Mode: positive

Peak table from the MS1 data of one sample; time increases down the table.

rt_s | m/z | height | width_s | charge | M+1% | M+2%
432 | 297.215 | 2.1e1 | 2 | - | - | -
433 | 661.270 | 4.0e1 | 4 | - | - | -
433 | 374.285 | 4.5e1 | 4 | - | - | -
435 | 115.960 | 2.1e1 | 14 | - | - | -
436 | 186.952 | 4.5e1 | 13 | - | - | -
436 | 156.964 | 1.9e1 | 7 | - | - | -
436 | 549.132 | 1.4e1 | 3 | - | - | -
439 | 110.017 | 2.2e1 | 3 | - | - | -
440 | 128.946 | 5.6e1 | 4 | - | - | -
440 | 186.955 | 4.5e1 | 6 | - | - | -
440 | 241.878 | 1.5e1 | 5 | - | - | -
440 | 115.964 | 2.0e1 | 5 | - | - | -
440 | 184.980 | 1.9e1 | 7 | - | - | -
441 | 141.958 | 4.6e1 | 20 | - | - | -
441 | 100.505 | 1.9e1 | 10 | - | - | -
441 | 113.961 | 6.0e1 | 43 | - | - | -
443 | 401.170 | 4.3e1 | 5 | - | - | -
443 | 396.216 | 3.2e1 | 6 | - | - | -
443 | 432.097 | 2.2e1 | 3 | - | - | -
443 | 231.045 | 1.4e1 | 3 | - | - | -
444 | 159.960 | 2.1e1 | 8 | - | - | -
445 | 112.010 | 4.4e1 | 3 | - | - | -
445 | 110.014 | 2.4e1 | 20 | - | - | -
445 | 139.985 | 1.7e1 | 4 | - | - | -
446 | 241.882 | 1.7e1 | 2 | - | - | -
446 | 599.157 | 1.6e1 | 7 | - | - | -
446 | 128.948 | 5.9e1 | 18 | - | - | -
447 | 100.505 | 2.1e1 | 8 | - | - | -
448 | 169.971 | 1.8e1 | 5 | - | - | -
449 | 186.955 | 4.8e1 | 7 | - | - | -
449 | 111.980 | 2.5e1 | 17 | - | - | -
449 | 552.310 | 1.4e1 | 5 | - | - | -
450 | 141.980 | 1.5e1 | 4 | - | - | -
450 | 147.112 | 6.5e1 | 9 | 1 | 17 | -
450 | 141.952 | 2.7e1 | 4 | - | - | -
451 | 165.121 | 6.9e1 | 8 | - | - | -
451 | 238.060 | 3.3e1 | 3 | - | - | -
451 | 171.984 | 1.4e1 | 6 | - | - | -
451 | 323.074 | 3.8e1 | 4 | - | - | -
452 | 285.063 | 2.8e1 | 5 | - | - | -
453 | 115.960 | 1.9e1 | 11 | - | - | -
453 | 713.377 | 3.0e1 | 4 | - | - | -
454 | 387.159 | 8.5e1 | 9 | - | - | -
454 | 196.135 | 6.2e1 | 5 | - | - | -
454 | 362.283 | 5.1e1 | 8 | - | - | -
454 | 367.140 | 3.9e1 | 3 | - | - | -
454 | 167.139 | 3.3e1 | 9 | - | - | -
454 | 607.436 | 2.6e1 | 3 | - | - | -
454 | 125.093 | 2.0e1 | 5 | - | - | -
454 | 330.260 | 1.6e1 | 5 | - | - | -
454 | 507.353 | 8.3e1 | 4 | - | - | -
454 | 159.112 | 6.6e1 | 5 | - | - | -
454 | 177.121 | 5.6e1 | 9 | - | - | -
454 | 135.114 | 4.5e1 | 6 | - | - | -
454 | 389.153 | 4.2e1 | 4 | - | - | -
454 | 489.345 | 3.8e1 | 3 | - | - | -
454 | 699.420 | 3.2e1 | 4 | - | - | -
454 | 179.139 | 3.0e1 | 3 | - | - | -
454 | 596.277 | 2.6e1 | 6 | - | - | -
454 | 151.102 | 2.1e1 | 4 | - | - | -
454 | 852.550 | 1.5e1 | 3 | - | - | -
454 | 767.290 | 1.4e1 | 4 | - | - | -
455 | 612.281 | 6.0e1 | 6 | - | - | -
455 | 267.059 | 4.8e1 | 4 | - | - | -
455 | 171.100 | 3.0e1 | 4 | - | - | -
455 | 696.389 | 2.4e1 | 4 | 1 | 72 | -
455 | 141.964 | 2.7e1 | 2 | - | - | -
456 | 376.301 | 3.7e1 | 6 | 1 | 30 | -
456 | 147.116 | 3.7e1 | 6 | - | - | -
456 | 393.155 | 1.6e1 | 3 | - | - | -
456 | 169.976 | 2.0e1 | 4 | - | - | -
457 | 111.980 | 1.6e1 | 8 | - | - | -
458 | 186.950 | 3.0e1 | 4 | - | - | -
458 | 267.063 | 2.7e1 | 5 | - | - | -
458 | 171.095 | 2.3e1 | 7 | - | - | -
459 | 507.346 | 2.2e1 | 3 | - | - | -
459 | 151.105 | 1.7e1 | 6 | - | - | -
460 | 135.115 | 5.4e1 | 7 | - | - | -
460 | 137.128 | 5.2e1 | 6 | - | - | -
460 | 602.317 | 3.6e1 | 4 | - | - | -
460 | 121.096 | 2.8e1 | 7 | - | - | -
460 | 510.250 | 1.5e1 | 3 | - | - | -
460 | 133.097 | 5.5e1 | 6 | - | - | -
460 | 119.083 | 4.9e1 | 7 | - | - | -
460 | 309.100 | 2.6e1 | 4 | - | - | -
460 | 866.381 | 2.5e1 | 4 | - | - | -
461 | 604.307 | 1.5e1 | 5 | - | - | -
461 | 123.076 | 1.4e1 | 3 | - | - | -
462 | 484.237 | 3.7e1 | 5 | - | - | -
462 | 749.284 | 2.5e1 | 4 | - | - | -
462 | 105.068 | 2.4e1 | 9 | - | - | -
462 | 107.085 | 1.5e1 | 12 | - | - | -
462 | 268.065 | 2.7e1 | 6 | - | - | -
463 | 237.141 | 8.5e1 | 10 | - | - | -
463 | 105.065 | 1.8e1 | 5 | - | - | -
463 | 181.139 | 1.4e1 | 5 | - | - | -
463 | 239.059 | 2.1e1 | 5 | - | - | -
464 | 271.077 | 7.9e1 | 5 | - | - | -
464 | 169.970 | 1.5e1 | 6 | - | - | -
464 | 273.070 | 3.3e1 | 6 | - | - | -
